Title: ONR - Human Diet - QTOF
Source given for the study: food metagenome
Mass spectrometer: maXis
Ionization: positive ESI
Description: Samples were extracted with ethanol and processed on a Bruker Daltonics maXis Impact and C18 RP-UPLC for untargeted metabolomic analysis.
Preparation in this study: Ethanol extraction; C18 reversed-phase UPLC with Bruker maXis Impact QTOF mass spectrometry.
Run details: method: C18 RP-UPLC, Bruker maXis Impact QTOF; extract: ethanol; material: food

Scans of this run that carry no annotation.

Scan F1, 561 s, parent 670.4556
670.4581 100
311.2970 9
283.2657 8
569.4212 7
312.2944 5
575.5078 5
668.6376 4
155.0121 4
123.0432 4
667.6362 4
261.2317 3
577.5336 3

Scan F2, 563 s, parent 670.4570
670.4556 100
311.2946 10
575.5013 10
312.2990 6
283.2649 4
668.4553 3
573.4948 3
200.9503 3
284.2639 3
576.5066 3
667.6452 3
93.0715 3
571.4382 2
90.9775 2

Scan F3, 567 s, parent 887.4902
283.0208 100
627.4609 15
887.4831 15
284.0201 13
841.4424 9
604.5349 9
305.9843 8
628.4752 6
885.5754 6
760.4142 6
609.4496 6
801.4022 5
853.4884 5
761.3860 5
293.1329 5
265.0131 5
884.4982 5
184.0732 5

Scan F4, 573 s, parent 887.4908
283.0195 100
627.4565 13
841.4505 11
609.4556 9
284.0215 8
885.5571 7
887.4964 7
541.3884 7
869.4807 6
842.4478 6
628.4630 5
853.4783 5
475.2398 5
265.0079 5
581.4154 4
285.0282 4
760.4089 4
761.4041 4

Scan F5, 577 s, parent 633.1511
633.1501 100
357.0706 7
355.0703 4
184.8920 4
283.2649 3
287.0067 3
224.0637 3
223.0619 3
630.7567 3
181.0867 2
358.0729 2
73.0486 2
630.0681 2
300.0652 2
285.0091 2
631.4255 2
630.4044 2
237.1124 2

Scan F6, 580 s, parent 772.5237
772.5264 100
184.0736 61
195.0025 20
415.2229 12
339.2916 12
753.4150 11
769.5056 10
461.2004 10
643.3132 10
433.2272 9
685.3464 9
142.9482 8
306.2815 8
769.3955 8
645.3190 8
459.2476 8
459.1970 7
313.2676 7

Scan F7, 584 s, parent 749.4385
633.4468 100
651.4585 66
120.9662 65
523.3407 63
565.3878 57
525.3531 53
634.4507 50
623.3307 44
313.2738 41
621.3162 39
617.4528 39
526.3637 35
339.2888 34
605.4126 34
703.3948 33
337.2745 29
524.3428 25
439.2206 24

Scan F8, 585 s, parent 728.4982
728.5005 100
184.0732 20
617.4514 12
629.4780 12
633.4475 9
587.5494 8
611.4678 7
627.4554 6
685.4319 6
595.4745 6
635.4626 6
628.4676 6
491.3674 5
715.4180 4
467.3722 4
531.4130 4
725.4227 4
209.0797 4

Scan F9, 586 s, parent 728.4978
728.4990 100
184.0731 14
595.4786 5
617.4507 5
633.4495 4
715.4333 4
587.5460 4
725.4330 4
629.4788 3
627.4524 3
491.3737 3
531.4086 3
313.2774 2
611.4648 2
613.4752 2
95.0846 2
627.5201 2
630.4770 2

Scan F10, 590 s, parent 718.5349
308.2954 100
306.2784 26
309.2991 24
282.2802 10
621.4893 8
599.5034 8
575.5001 6
313.2755 5
120.9664 5
307.2832 5
622.4916 4
600.5096 3
623.4907 3
95.0865 3
389.2458 2
624.5065 2
601.5167 2
283.2843 2

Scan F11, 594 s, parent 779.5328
184.0737 100
779.5286 78
146.9820 61
723.4933 43
599.5046 39
577.5199 19
724.4977 10
600.5020 10
578.5247 7
467.2596 6
164.9920 6
721.4902 4
185.0786 4
151.0742 3
777.1625 3
777.5764 3
598.4878 3
777.4531 3

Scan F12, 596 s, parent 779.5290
184.0730 100
779.5297 80
146.9820 58
599.5001 46
723.4944 41
577.5146 23
600.5061 13
724.4944 10
86.0964 7
185.0756 6
578.5233 5
777.5706 4
265.2516 3
164.9934 3
776.1719 3
597.4871 3
721.4786 3
575.4971 3

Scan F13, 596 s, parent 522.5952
522.5980 100
298.3462 4
184.8875 4
270.3133 3
209.0786 2
519.3668 2

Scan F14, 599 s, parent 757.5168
184.0733 100
757.5147 14
185.0766 4
86.0966 2
124.9991 1

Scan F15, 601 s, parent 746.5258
308.2938 100
309.2990 30
635.4667 29
313.2766 24
306.2788 23
663.3596 16
565.3801 16
525.3527 14
120.9663 14
653.4750 12
619.4722 12
389.2516 12
597.4809 11
175.1328 11
339.2871 10
563.3807 10
307.2793 9
717.4381 9

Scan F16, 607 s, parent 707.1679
707.1670 100
613.4838 7
357.0703 6
223.0633 4
593.4549 4
355.0656 4
356.0694 4
611.4582 3
358.0653 2
594.4518 2
691.4219 2
299.0578 2
605.4816 2
277.2157 2
293.2092 2
609.4507 2
313.2716 2
361.0210 2

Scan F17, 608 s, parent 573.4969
573.4961 100
571.4518 7
121.0628 5
277.1405 4
137.0560 4
123.0411 4
197.0734 4
571.3905 4
251.1295 4
253.1043 4

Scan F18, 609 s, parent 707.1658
707.1636 100
593.4548 12
613.4805 9
611.4571 7
357.0719 6
277.2166 6
95.0866 6
155.0098 5
275.1992 5
259.2070 5
703.4447 5
299.0623 5
293.2118 4
223.0608 4
359.0221 4
135.1156 4
355.0648 4
691.4271 4

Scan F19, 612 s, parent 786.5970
184.0726 100
185.0757 6
86.0958 2
125.0005 2
146.9822 2
783.5707 1
186.0762 1
784.5771 1

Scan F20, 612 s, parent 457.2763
457.2748 100
455.2729 6
123.0422 6
169.0465 6
187.0338 5
184.8838 5

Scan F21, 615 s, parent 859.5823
859.5806 100
283.0180 17
209.0812 5
117.0913 4
857.1691 4
739.4180 4
313.1602 3
330.1404 3
695.4601 3

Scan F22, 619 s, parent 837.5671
837.5620 100
184.0701 4
574.4885 3
577.5158 3
782.5524 3
146.9845 2
121.0995 2
175.1313 2
575.4893 2
783.5677 2
578.5270 2

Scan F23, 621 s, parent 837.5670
837.5660 100
184.0706 4
577.5072 3
782.5564 2

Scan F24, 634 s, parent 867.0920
867.0883 100
865.5852 10

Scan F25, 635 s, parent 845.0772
845.0763 100
843.5641 14
184.0751 2
843.0743 2
505.3323 2
843.3843 2

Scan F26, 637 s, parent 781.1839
781.1835 100
184.0724 43
355.0675 8
357.0639 8
146.9822 7
356.0690 5
723.4874 5
599.4954 4
361.0275 3
285.0077 3
223.0622 3
371.0970 3
299.0585 3
577.5125 3
359.0309 3
600.5038 2
300.0684 2
227.0408 2

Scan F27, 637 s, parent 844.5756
844.5754 100
184.0717 2
137.0543 1
781.1817 1
389.2463 1
679.4523 1
791.1829 1
841.6789 1
329.1529 1
447.2895 1
209.0789 1

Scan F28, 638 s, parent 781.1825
184.0728 100
781.1801 51
146.9819 14
599.4994 10
577.5159 6
723.4858 6
355.0707 5
724.4814 4
149.0479 4
356.0690 4
285.0045 3
779.5079 3
727.4744 3
73.0453 3
359.0225 3

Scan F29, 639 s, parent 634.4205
634.4208 100
123.0391 6
137.0585 6
237.1090 5
632.5356 5
283.2623 5
631.5355 5
357.1569 4
311.2950 4
438.2866 4
631.4504 4

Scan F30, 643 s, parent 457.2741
457.2764 100
237.1079 11
179.0675 6
139.0729 5
181.0837 4
270.3111 4
188.0395 4
187.0362 4
137.0528 4

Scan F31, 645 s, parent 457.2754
457.2742 100
187.0362 8
123.0411 7
209.0757 7
197.0777 7
237.1078 6
138.0613 5
211.0885 5
295.1506 4
193.0804 4
235.1268 3
309.1295 3
455.2246 3
164.0746 3
270.3152 3
151.0738 3
399.1861 3
223.0927 3

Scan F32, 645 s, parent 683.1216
683.1198 100
589.4814 11
137.0574 7
123.0402 7
237.1103 7
109.1007 5
680.4630 5
681.3264 5
681.5270 5
281.1385 4
235.1376 4
253.1384 4
259.2022 4
680.6021 4
331.1275 4
181.0835 4
323.1443 4

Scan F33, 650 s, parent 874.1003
874.0980 100
872.5845 11
249.1061 2
233.1635 2

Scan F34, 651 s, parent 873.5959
873.5963 100
872.0693 2

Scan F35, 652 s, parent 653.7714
653.7710 100
651.5486 13
123.0415 7
651.4120 6
634.6479 6
181.0810 6
153.0488 5
209.0785 5
251.0872 5
650.4482 5
307.1449 5
293.1726 5
283.1512 4

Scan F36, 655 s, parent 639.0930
639.0911 100
283.2607 9
637.3089 6
123.0408 5
323.1483 5
209.0783 4
183.0595 4
329.1513 4
293.1375 3
353.1532 3
193.0806 3
309.1263 3
237.1083 3
271.1301 3

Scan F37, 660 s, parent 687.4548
687.4565 100
685.4323 36
685.5659 12
181.0839 6
253.1025 4
277.2155 4
379.1658 4
211.0885 4
267.1251 3
684.4291 3

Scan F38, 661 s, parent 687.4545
687.4532 100
685.4330 68
685.5663 10
295.1508 8
589.4765 7
137.0549 7
351.2415 6
685.3693 6
329.1649 6
209.0821 5
684.5861 5
685.6398 5
231.0576 5
313.2716 5
684.6298 5
221.1166 5
662.4532 5

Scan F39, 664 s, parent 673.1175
673.1135 100
575.4967 10
577.5291 9
671.5627 8
671.5151 5
671.3630 5
209.0748 4
255.1215 3
295.1498 3
153.0507 3
263.2345 3
223.0537 3
269.0929 3
573.4667 3
669.5736 3
670.4230 3
211.0914 3
576.5150 3

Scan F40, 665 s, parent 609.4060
609.4057 100
606.4159 8
193.0774 6
163.0720 5
607.5212 5
607.3909 5
283.2574 5
179.0650 4
607.3275 4
323.1517 4
284.2637 3
375.1472 3

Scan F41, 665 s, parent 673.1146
673.1130 100
671.3735 10
123.0416 9
211.0932 5
576.5011 5
329.1603 5
575.5053 5
577.5042 4
155.0109 4
109.1014 4
671.5566 4
253.1447 3
671.4727 3
669.5757 3
235.1269 3
238.1145 3
237.1043 3

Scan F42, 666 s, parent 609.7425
609.7422 100
123.0414 9
219.0997 4
607.3900 4
125.0205 4
307.1475 4
606.4208 4
295.1471 4
293.1295 4
607.5208 4
251.1213 3
209.0726 3
351.1822 3
342.2215 3
205.1206 3
283.2587 3
606.6859 3
323.1416 3

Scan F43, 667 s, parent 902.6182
902.6180 100
902.1044 4
901.6020 3

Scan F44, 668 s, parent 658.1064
658.1043 100
237.1089 8
209.0735 5
181.0771 4
655.5562 4
211.0939 3
123.0417 3
313.1591 3
255.1178 3
307.1500 3
424.2652 3
655.3463 3
321.1558 3
193.0865 3

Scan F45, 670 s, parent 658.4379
658.4403 100
655.5531 7
123.0391 6
197.0757 6
137.0573 4
181.0804 4
209.0831 4
599.5342 3
607.3878 3
251.1262 3
287.0867 3
367.2119 3
337.1570 3
195.0986 3
495.2576 3
237.1079 3
255.1174 3

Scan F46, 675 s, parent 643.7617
643.7623 100
181.0818 4
641.5488 3
641.2938 3
209.0768 3
323.1037 3
353.1588 2
267.1156 2
234.1145 2
642.1608 2
327.1393 2
195.0941 2
325.1631 2
221.1105 2
205.1577 2
283.2627 2

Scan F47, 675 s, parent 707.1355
707.1358 100
197.0767 5
705.5167 4
123.0373 3
611.4624 3
311.1444 3
705.4689 3
705.3729 2
211.0945 2
295.1486 2
198.0782 2
335.1801 2

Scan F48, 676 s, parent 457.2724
457.2724 100
123.0403 10
197.0767 5
181.0809 4
267.1166 4
209.0738 4
455.2273 4
165.0504 3
255.1143 3
97.0635 3
183.0645 3
455.3353 3
325.1686 2
191.0662 2
210.0790 2
179.0656 2
195.0963 2
325.1243 2

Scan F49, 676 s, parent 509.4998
254.2454 100
282.2769 93
310.3087 21
271.2716 21
283.2818 18
226.2148 16
253.2614 16
281.2947 16
299.3019 15
255.2482 15
507.3240 11
309.3215 5
195.0974 4
272.2776 4
123.0389 4
209.0748 4
237.1068 4
243.2381 3

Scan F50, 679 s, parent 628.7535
628.7547 100
123.0397 6
625.3875 4
269.1298 3
197.0773 3
255.1186 3
158.9602 3
369.1885 2
625.3126 2
137.0584 2
209.0782 2
351.1756 2
325.1599 2
626.3896 2
337.1582 2
223.0873 2
235.1271 2
195.0954 2

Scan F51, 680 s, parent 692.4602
692.4584 100
575.5104 4
689.4568 3
197.0771 3
597.4846 3
689.5954 2
393.2169 2
211.0905 2

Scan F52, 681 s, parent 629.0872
629.0852 100
123.0386 5
311.1471 3
626.3920 3
627.3124 3
137.0548 2
221.1104 2
267.1148 2
329.1545 2
447.2875 2
255.1162 2
627.5270 2
239.0870 2
627.3804 2
193.0791 2
164.0814 2
181.0811 2
357.0609 2

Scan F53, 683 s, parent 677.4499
677.4503 100
255.1142 5
674.3761 3
675.4561 3
123.0387 2
674.4559 2
540.3456 2

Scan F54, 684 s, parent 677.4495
677.4494 100
123.0426 5
675.4875 4
237.1014 3
267.1126 3
465.2379 3
577.5068 3
293.1341 3
675.3358 3
311.1418 3
221.1127 3
209.0791 2
305.2084 2

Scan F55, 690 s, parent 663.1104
663.1083 100
661.4352 4
311.2916 4
661.4871 3
277.1349 2
659.5784 2
365.1612 2
123.0443 2
269.1374 2
381.1871 2

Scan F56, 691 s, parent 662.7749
662.7753 100
123.0424 5
181.0851 4
495.2613 4
223.0916 4
351.1838 3
660.6006 3
209.0790 3
197.0770 3
311.2871 3
407.3145 3
132.9864 3
525.3467 3
659.5782 3
333.2065 3

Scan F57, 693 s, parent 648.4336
648.4325 100
645.5001 4
123.0400 4
211.0942 3
329.1591 3
645.4346 3
181.0841 3
646.5028 3
295.1175 2
251.1268 2
197.0773 2
183.0615 2
646.4030 2

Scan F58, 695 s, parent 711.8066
711.8057 100
295.1495 5
696.8007 4
123.0414 4
197.0761 4
367.1679 4
709.4573 4
409.1851 4
119.0070 3
381.1842 3
64.9783 3
708.4665 3

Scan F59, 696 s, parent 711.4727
711.4708 100
123.0402 8
311.1388 6
177.0833 5
709.5952 5
193.0825 5
708.4744 5
137.0554 4
709.3997 4
237.1034 4
329.1503 4
339.1441 3

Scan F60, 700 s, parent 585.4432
585.4428 100
181.0814 14
583.3260 9
582.3307 9
209.0778 8
123.0399 8
295.1546 8
529.4000 7
255.1180 7
583.4763 6
281.1280 6
558.0094 6
193.0819 6
195.0954 5
137.0557 5
179.0994 5
295.1133 5
267.1203 5
